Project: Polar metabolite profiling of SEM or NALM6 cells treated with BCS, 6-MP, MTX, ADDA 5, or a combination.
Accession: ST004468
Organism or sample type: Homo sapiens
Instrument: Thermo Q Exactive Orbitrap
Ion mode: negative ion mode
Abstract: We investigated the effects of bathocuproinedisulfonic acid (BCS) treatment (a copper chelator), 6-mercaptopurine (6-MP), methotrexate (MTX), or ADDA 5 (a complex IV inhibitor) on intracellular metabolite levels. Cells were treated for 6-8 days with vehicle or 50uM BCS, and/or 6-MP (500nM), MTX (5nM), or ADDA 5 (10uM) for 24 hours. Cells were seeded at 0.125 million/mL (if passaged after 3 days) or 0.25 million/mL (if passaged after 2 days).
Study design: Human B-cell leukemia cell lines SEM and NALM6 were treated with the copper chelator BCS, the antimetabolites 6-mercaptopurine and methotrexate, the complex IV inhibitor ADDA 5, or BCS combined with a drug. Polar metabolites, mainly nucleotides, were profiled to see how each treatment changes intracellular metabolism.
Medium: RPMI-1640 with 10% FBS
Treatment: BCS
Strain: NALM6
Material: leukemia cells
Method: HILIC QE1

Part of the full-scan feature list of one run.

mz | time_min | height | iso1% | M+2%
103.004 | 13.14 | 8.2e5 | - | -
124.017 | 13.14 | 7.4e5 | - | -
373.042 | 13.14 | 5.8e5 | 17 | -
174.017 | 13.14 | 4.6e5 | - | -
154.947 | 13.14 | 4.2e5 | - | -
240.052 | 13.17 | 8.0e5 | 10 | -
337.042 | 13.17 | 7.9e5 | 12 | -
185.987 | 13.17 | 7.0e5 | - | -
595.994 | 13.17 | 6.0e5 | 27 | 11
382.966 | 13.17 | 5.7e5 | 15 | 8
165.041 | 13.17 | 5.7e5 | - | -
155.000 | 13.17 | 4.2e5 | - | -
128.035 | 13.20 | 5.1e6 | - | -
105.019 | 13.20 | 2.2e6 | 3 | -
216.052 | 13.20 | 4.0e5 | - | -
94.981 | 13.22 | 5.3e6 | - | -
88.988 | 13.22 | 2.2e6 | - | -
101.025 | 13.22 | 1.7e6 | - | -
111.009 | 13.22 | 1.5e6 | 4 | -
99.009 | 13.22 | 1.1e6 | - | -
89.025 | 13.22 | 1.0e6 | - | -
88.004 | 13.22 | 9.7e5 | - | -
75.009 | 13.22 | 9.4e5 | - | -
87.009 | 13.22 | 6.5e5 | - | -
116.983 | 13.22 | 4.5e5 | - | -
74.025 | 13.22 | 4.1e5 | - | -
161.009 | 13.22 | 4.0e5 | - | -
289.021 | 13.28 | 6.0e6 | 10 | 2
320.063 | 13.28 | 5.3e6 | 12 | 3
302.052 | 13.28 | 3.6e6 | 14 | 1
306.986 | 13.28 | 2.5e6 | 14 | 8
335.017 | 13.28 | 1.5e6 | 15 | 8
240.052 | 13.28 | 1.1e6 | 12 | -
155.018 | 13.28 | 9.3e5 | - | -
229.977 | 13.28 | 6.7e5 | - | -
335.063 | 13.28 | 5.7e5 | 17 | -
255.233 | 13.28 | 4.9e5 | - | -
382.966 | 13.28 | 4.5e5 | 14 | 9
105.019 | 13.31 | 1.5e6 | - | -
289.021 | 13.39 | 2.7e6 | - | -
306.986 | 13.39 | 2.0e6 | - | -
320.063 | 13.39 | 1.7e6 | 13 | -
335.017 | 13.39 | 1.5e6 | - | -
302.052 | 13.39 | 1.0e6 | 13 | -
229.977 | 13.39 | 7.4e5 | 8 | 5
257.982 | 13.39 | 6.3e5 | 14 | -
364.992 | 13.39 | 4.2e5 | - | -
146.046 | 13.39 | 4.2e5 | - | -
99.009 | 13.42 | 1.1e6 | - | -
76.988 | 13.44 | 5.1e5 | - | -
138.020 | 13.50 | 2.1e6 | 6 | -
106.996 | 13.50 | 1.6e6 | - | -
123.999 | 13.50 | 1.1e6 | - | -
185.987 | 13.50 | 8.4e5 | - | -
154.948 | 13.50 | 6.6e5 | - | -
155.001 | 13.50 | 5.2e5 | - | -
306.986 | 13.53 | 3.1e6 | 11 | 8
335.017 | 13.53 | 2.1e6 | 16 | 9
319.014 | 13.53 | 1.3e6 | 10 | 3
229.977 | 13.53 | 8.2e5 | - | -
347.026 | 13.53 | 8.0e5 | - | -
366.971 | 13.53 | 7.7e5 | 17 | -
538.954 | 13.53 | 6.0e5 | 21 | 10
257.982 | 13.53 | 5.6e5 | - | -
364.991 | 13.53 | 5.0e5 | 20 | 35
382.966 | 13.53 | 4.9e5 | 16 | -
255.233 | 13.53 | 4.5e5 | 17 | -
293.177 | 13.53 | 4.4e5 | 19 | -
147.030 | 13.63 | 3.1e6 | - | -
129.020 | 13.63 | 2.9e6 | 5 | -
105.019 | 13.63 | 2.7e6 | - | -
115.004 | 13.63 | 1.3e6 | 5 | -
101.025 | 13.63 | 1.1e6 | - | -
73.017 | 13.63 | 1.1e6 | - | -
111.009 | 13.63 | 1.1e6 | - | -
103.004 | 13.63 | 8.9e5 | - | -
117.019 | 13.63 | 8.9e5 | 5 | -
122.025 | 13.63 | 7.5e5 | - | -
166.015 | 13.63 | 7.4e5 | - | -
87.009 | 13.63 | 7.0e5 | - | -
76.988 | 13.63 | 4.9e5 | - | -
161.009 | 13.63 | 4.1e5 | - | -
175.025 | 13.66 | 3.9e6 | - | -
185.987 | 13.66 | 7.0e5 | 14 | -
155.000 | 13.66 | 4.9e5 | 9 | -
306.986 | 13.69 | 2.7e6 | 11 | 7
335.017 | 13.69 | 1.9e6 | 13 | 13
319.014 | 13.69 | 1.6e6 | 11 | 4
335.009 | 13.69 | 1.5e6 | 10 | 16
106.996 | 13.69 | 1.3e6 | 8 | 4
347.026 | 13.69 | 1.2e6 | 13 | 3
123.999 | 13.69 | 9.9e5 | 9 | 4
229.977 | 13.69 | 8.0e5 | - | -
214.000 | 13.69 | 7.6e5 | - | -
154.948 | 13.69 | 7.2e5 | - | -
538.954 | 13.69 | 7.1e5 | 15 | 16
131.083 | 13.69 | 5.6e5 | - | -
170.010 | 13.69 | 5.5e5 | - | -
232.925 | 13.69 | 4.6e5 | - | -
94.981 | 13.77 | 5.1e6 | - | -
88.988 | 13.77 | 2.1e6 | - | -
99.009 | 13.77 | 1.0e6 | - | -
88.004 | 13.77 | 9.8e5 | - | -
75.009 | 13.77 | 8.8e5 | - | -
129.031 | 13.77 | 8.0e5 | - | -
96.970 | 13.77 | 6.3e5 | - | -
76.988 | 13.77 | 6.2e5 | - | -
98.025 | 13.77 | 4.7e5 | - | -
74.025 | 13.77 | 4.3e5 | - | -
85.005 | 13.77 | 4.3e5 | - | -
86.025 | 13.77 | 4.2e5 | - | -
83.025 | 13.77 | 4.2e5 | - | -
73.017 | 13.83 | 6.7e5 | - | -
103.004 | 13.85 | 7.4e5 | - | -
319.013 | 13.85 | 5.0e5 | - | -
89.025 | 13.88 | 8.1e5 | - | -
96.970 | 13.88 | 4.3e5 | - | -
173.105 | 13.91 | 4.8e6 | 6 | -
335.017 | 13.91 | 2.0e6 | 14 | 10
131.083 | 13.91 | 1.8e6 | - | -
185.987 | 13.91 | 1.1e6 | - | -
229.977 | 13.91 | 1.0e6 | - | -
183.113 | 13.91 | 8.0e5 | - | -
319.013 | 13.91 | 7.5e5 | - | -
335.008 | 13.91 | 5.0e5 | - | -
306.986 | 13.94 | 2.6e6 | 14 | 9
106.996 | 13.94 | 1.4e6 | - | -
170.010 | 13.94 | 1.1e6 | - | -
154.948 | 13.94 | 7.3e5 | - | -
257.982 | 13.94 | 5.0e5 | 14 | 10
232.925 | 13.94 | 4.8e5 | - | -
115.004 | 13.99 | 1.9e6 | 5 | -
73.017 | 13.99 | 1.8e6 | - | -
103.004 | 13.99 | 1.3e6 | - | -
88.004 | 13.99 | 1.2e6 | - | -
111.009 | 13.99 | 1.1e6 | - | -
99.009 | 13.99 | 1.0e6 | - | -
117.019 | 13.99 | 8.1e5 | - | -
76.988 | 13.99 | 7.1e5 | - | -
251.016 | 13.99 | 4.9e5 | - | -
174.017 | 14.02 | 1.0e6 | - | -
136.041 | 14.02 | 9.7e5 | - | -
150.017 | 14.02 | 5.2e5 | - | -
94.981 | 14.10 | 5.6e6 | - | -
251.016 | 14.10 | 5.2e5 | 8 | -
86.025 | 14.10 | 4.4e5 | - | -
147.030 | 14.15 | 3.9e6 | - | -
127.004 | 14.18 | 1.7e6 | - | -
89.025 | 14.18 | 1.2e6 | 3 | 10
129.031 | 14.18 | 1.0e6 | - | -
169.008 | 14.18 | 4.0e5 | - | -
129.020 | 14.21 | 3.6e6 | - | -
105.019 | 14.21 | 3.2e6 | - | -
88.988 | 14.21 | 2.5e6 | - | -
80.965 | 14.21 | 1.5e6 | - | -
111.009 | 14.21 | 1.3e6 | - | -
99.009 | 14.21 | 1.3e6 | - | -
117.019 | 14.21 | 1.2e6 | - | -
75.009 | 14.21 | 1.1e6 | - | -
191.020 | 14.21 | 1.1e6 | - | -
136.041 | 14.21 | 1.0e6 | - | -
166.015 | 14.21 | 8.8e5 | - | -
87.009 | 14.21 | 8.5e5 | - | -
96.970 | 14.21 | 7.2e5 | - | -
161.009 | 14.21 | 5.8e5 | - | -
254.016 | 14.21 | 5.2e5 | - | -
76.970 | 14.21 | 5.0e5 | - | -
163.025 | 14.21 | 4.9e5 | - | -
95.980 | 14.21 | 4.3e5 | - | -
142.999 | 14.24 | 5.1e5 | - | -
175.025 | 14.26 | 3.2e6 | - | -
172.958 | 14.26 | 1.5e6 | - | -
185.987 | 14.26 | 1.5e6 | - | -
106.996 | 14.26 | 1.3e6 | 8 | -
232.925 | 14.26 | 4.6e5 | - | -
155.000 | 14.26 | 4.1e5 | - | -
170.010 | 14.29 | 2.6e6 | - | -
138.020 | 14.29 | 2.5e6 | - | -
169.992 | 14.29 | 2.3e6 | - | -
116.929 | 14.29 | 9.0e5 | - | -
194.906 | 14.29 | 7.0e5 | - | -
131.083 | 14.29 | 6.3e5 | - | -
154.948 | 14.29 | 5.9e5 | - | -
152.989 | 14.29 | 4.9e5 | 13 | -
73.017 | 14.32 | 1.8e6 | - | -
103.004 | 14.32 | 1.2e6 | - | -
257.982 | 14.35 | 6.1e5 | - | -
76.988 | 14.37 | 7.5e5 | - | -
254.016 | 14.37 | 4.3e5 | - | -
335.017 | 14.40 | 1.8e6 | - | -
214.000 | 14.43 | 5.2e6 | 8 | -
229.977 | 14.45 | 1.7e6 | - | -
254.016 | 14.45 | 4.9e5 | - | -
101.025 | 14.46 | 1.4e6 | - | -
111.009 | 14.46 | 1.4e6 | 6 | -
80.965 | 14.46 | 1.2e6 | - | -
251.016 | 14.46 | 7.2e5 | 12 | -
76.970 | 14.46 | 5.2e5 | - | -
95.980 | 14.46 | 4.8e5 | - | -
115.004 | 14.54 | 1.7e6 | 5 | -
73.017 | 14.54 | 1.3e6 | - | -
103.004 | 14.54 | 1.3e6 | - | -
174.017 | 14.54 | 9.2e5 | - | -
76.988 | 14.54 | 6.8e5 | - | -
154.015 | 14.59 | 6.1e6 | 7 | -
170.010 | 14.59 | 3.7e6 | 6 | -
229.977 | 14.59 | 2.8e6 | 7 | 4
138.020 | 14.59 | 2.6e6 | - | -
335.017 | 14.59 | 2.4e6 | 14 | 8
395.969 | 14.59 | 2.1e6 | - | -
185.987 | 14.59 | 1.8e6 | - | -
191.020 | 14.59 | 8.2e5 | - | -
251.016 | 14.59 | 8.2e5 | - | -
381.971 | 14.59 | 8.2e5 | - | -
116.929 | 14.59 | 8.2e5 | - | -
410.961 | 14.59 | 7.7e5 | 12 | 7
257.982 | 14.59 | 6.4e5 | 13 | 7
73.017 | 14.70 | 1.5e6 | - | -
335.017 | 14.73 | 2.0e6 | - | -
229.977 | 14.73 | 1.6e6 | - | -
381.971 | 14.73 | 1.5e6 | - | -
76.988 | 14.73 | 6.4e5 | - | -
257.982 | 14.73 | 5.2e5 | - | -
88.004 | 14.76 | 1.2e6 | - | -
84.009 | 14.76 | 8.9e5 | - | -
85.004 | 14.76 | 4.9e5 | - | -
306.986 | 14.78 | 3.4e6 | 12 | 8
335.017 | 14.78 | 2.7e6 | 16 | -
229.977 | 14.78 | 2.0e6 | 5 | 4
185.987 | 14.78 | 1.7e6 | - | -
251.016 | 14.78 | 6.7e5 | - | -
155.018 | 14.78 | 5.0e5 | - | -
232.925 | 14.78 | 4.1e5 | - | -
80.965 | 14.81 | 1.3e6 | - | -
117.019 | 14.81 | 1.1e6 | - | -
275.014 | 14.84 | 4.3e5 | - | -
381.971 | 14.87 | 2.2e6 | 10 | 10
390.033 | 14.87 | 1.3e6 | 13 | 3
396.961 | 14.87 | 1.2e6 | - | -
165.041 | 14.87 | 5.7e5 | - | -
175.025 | 14.89 | 4.1e6 | - | -
191.020 | 14.89 | 7.3e5 | - | -
170.010 | 14.92 | 4.6e6 | 7 | -
138.020 | 14.92 | 2.4e6 | - | -
116.929 | 14.92 | 1.4e6 | - | -
123.999 | 14.92 | 1.1e6 | 7 | -
194.906 | 14.92 | 1.0e6 | - | -
103.004 | 14.95 | 1.3e6 | - | -
426.955 | 15.00 | 1.5e6 | - | -
291.009 | 15.00 | 5.7e5 | - | -
378.989 | 15.02 | 4.9e6 | 15 | 2
89.025 | 15.08 | 1.3e6 | - | -
95.980 | 15.08 | 4.4e5 | - | -
155.001 | 15.11 | 6.7e5 | - | -
168.984 | 15.11 | 6.4e5 | - | -
74.025 | 15.11 | 5.4e5 | - | -
215.978 | 15.11 | 5.4e5 | - | -
410.932 | 15.11 | 4.4e5 | - | -
136.041 | 15.14 | 1.1e6 | - | -
103.004 | 15.14 | 6.0e5 | - | -
366.971 | 15.16 | 1.8e6 | 17 | 11
426.955 | 15.17 | 1.8e6 | 14 | 8
322.981 | 15.17 | 1.0e6 | 13 | 9
364.991 | 15.17 | 8.1e5 | - | -
257.982 | 15.17 | 7.6e5 | - | -
335.008 | 15.17 | 7.2e5 | 10 | -
293.176 | 15.17 | 6.2e5 | - | -
432.942 | 15.17 | 4.2e5 | 18 | 11
76.970 | 15.19 | 5.5e5 | - | -
167.976 | 15.19 | 4.2e5 | - | -
101.025 | 15.25 | 1.4e6 | - | -
111.009 | 15.25 | 1.2e6 | - | -
75.009 | 15.25 | 1.1e6 | - | -
103.004 | 15.25 | 1.1e6 | - | -
83.025 | 15.25 | 5.2e5 | - | -
335.017 | 15.29 | 1.8e6 | 19 | 3
426.955 | 15.29 | 1.7e6 | 15 | -
257.982 | 15.29 | 6.1e5 | - | -
322.981 | 15.29 | 6.0e5 | - | -
381.971 | 15.29 | 6.0e5 | - | -
335.009 | 15.30 | 4.9e5 | - | -
251.016 | 15.30 | 4.8e5 | 9 | -
115.004 | 15.38 | 1.2e6 | 6 | -
73.017 | 15.38 | 7.5e5 | - | -
174.017 | 15.38 | 4.4e5 | - | -
103.004 | 15.44 | 8.5e5 | - | -
80.965 | 15.44 | 4.6e5 | - | -
76.988 | 15.44 | 4.2e5 | - | -
426.956 | 15.48 | 5.2e5 | 15 | -
170.010 | 15.49 | 2.1e6 | - | -
257.982 | 15.49 | 8.0e5 | - | -
381.971 | 15.49 | 4.4e5 | - | -
76.970 | 15.55 | 5.4e5 | - | -
138.020 | 15.60 | 2.0e6 | - | -
88.004 | 15.63 | 9.9e5 | - | -
389.978 | 15.74 | 5.3e5 | - | -
779.960 | 15.85 | 9.8e5 | - | -
363.978 | 15.87 | 6.0e6 | 13 | 2
389.476 | 15.87 | 1.5e6 | - | -
101.025 | 15.90 | 1.2e6 | - | -
111.009 | 15.90 | 1.1e6 | - | -
105.019 | 16.01 | 2.6e6 | - | -
88.988 | 16.04 | 2.1e6 | - | -
105.019 | 16.31 | 2.8e6 | - | -
88.004 | 16.31 | 9.5e5 | - | -
425.972 | 16.50 | 1.4e6 | 13 | 7
401.960 | 16.50 | 1.4e6 | 17 | 10
158.976 | 16.53 | 6.0e5 | - | -
